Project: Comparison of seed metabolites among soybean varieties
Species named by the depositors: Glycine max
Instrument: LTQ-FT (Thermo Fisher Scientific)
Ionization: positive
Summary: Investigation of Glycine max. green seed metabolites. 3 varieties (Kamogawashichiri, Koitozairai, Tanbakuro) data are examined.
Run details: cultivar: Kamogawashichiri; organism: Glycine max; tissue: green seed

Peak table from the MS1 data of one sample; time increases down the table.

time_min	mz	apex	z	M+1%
14.38	585.193	1.4e3	-	-
14.38	220.120	1.4e3	-	-
14.38	1118.647	8.2e2	-	-
14.43	198.185	1.1e3	-	-
14.43	1494.594	8.4e2	-	-
14.48	810.326	1.1e3	-	-
14.48	1119.779	8.8e2	-	-
14.48	405.197	8.1e2	-	-
14.57	378.016	1.2e3	-	-
14.62	644.326	1.6e3	-	-
14.67	304.641	9.1e2	-	-
14.77	378.016	1.3e3	-	-
14.77	385.228	1.3e3	-	-
14.81	324.207	9.0e2	-	-
14.86	236.184	1.0e3	-	-
14.91	408.114	1.9e3	-	-
14.91	540.612	1.7e3	-	-
14.91	391.087	1.6e3	-	-
14.91	249.206	1.1e3	-	-
14.95	1120.731	2.1e3	-	-
14.95	438.197	1.7e3	-	-
14.95	612.208	8.6e2	-	-
14.99	386.674	4.7e3	-	-
14.99	386.679	4.2e3	2	28
14.99	387.187	4.1e3	-	-
14.99	386.685	1.7e3	-	-
14.99	1118.637	1.2e3	-	-
15.03	1119.694	1.2e3	1	45
15.08	198.185	1.2e3	-	-
15.08	811.444	8.0e2	-	-
15.13	376.019	1.3e3	-	-
15.13	377.041	1.0e3	-	-
15.17	378.016	1.6e3	-	-
15.17	324.207	9.9e2	-	-
15.22	408.114	1.3e3	-	-
15.26	405.448	8.6e2	-	-
15.26	611.288	8.6e2	-	-
15.30	434.153	4.8e3	1	17
15.30	434.173	4.2e3	1	30
15.30	434.147	2.7e3	-	-
15.30	434.140	2.7e3	-	-
15.30	236.184	1.5e3	-	-
15.30	217.080	1.0e3	-	-
15.35	1104.707	9.0e2	-	-
15.39	474.174	1.8e3	-	-
15.39	376.019	1.2e3	-	-
15.39	376.032	1.1e3	-	-
15.44	540.947	1.6e3	-	-
15.44	380.038	1.2e3	-	-
15.49	378.139	2.1e3	-	-
15.63	1123.703	1.1e3	-	-
15.63	1124.679	1.1e3	-	-
15.68	380.022	8.7e2	-	-
15.68	382.030	7.8e2	-	-
15.73	414.198	3.4e3	-	-
15.73	397.171	3.1e3	-	-
15.73	469.354	1.6e3	-	-
15.73	810.393	1.3e3	1	48
15.78	811.920	2.0e3	-	-
15.78	1147.760	1.6e3	-	-
15.82	1139.653	5.3e3	1	69
15.82	1123.677	1.8e3	-	-
15.82	268.082	1.6e3	-	-
15.82	609.269	1.4e3	-	-
15.82	1118.813	1.3e3	-	-
15.82	377.041	1.0e3	-	-
15.87	1119.728	5.9e3	-	-
15.87	406.153	3.2e3	-	-
15.87	406.171	2.7e3	-	-
15.87	406.176	2.0e3	-	-
15.87	406.142	2.0e3	-	-
15.87	405.175	1.5e3	-	-
15.87	626.280	9.6e2	-	-
15.87	1139.700	8.9e2	-	-
15.87	1120.694	8.0e2	-	-
15.91	266.232	1.1e3	-	-
15.95	391.285	2.8e3	1	26
15.95	786.165	1.4e3	-	-
16.00	422.202	4.2e3	-	-
16.00	387.166	2.2e3	-	-
16.00	1118.690	2.0e3	-	-
16.00	810.349	1.0e3	-	-
16.00	1119.817	1.0e3	-	-
16.05	235.185	1.0e3	-	-
16.05	249.206	9.5e2	-	-
16.09	609.266	4.2e3	-	-
16.09	381.036	1.6e3	-	-
16.13	235.177	1.2e3	-	-
16.18	567.240	6.2e3	-	-
16.18	205.090	3.1e3	-	-
16.18	593.198	2.9e3	-	-
16.18	378.045	1.5e3	-	-
16.18	445.203	1.2e3	-	-
16.22	246.117	3.9e3	-	-
16.22	102.549	2.8e3	-	-
16.22	102.549	2.4e3	-	-
16.22	376.024	2.4e3	-	-
16.22	810.849	2.2e3	-	-
16.22	102.547	2.1e3	-	-
16.22	810.942	1.8e3	-	-
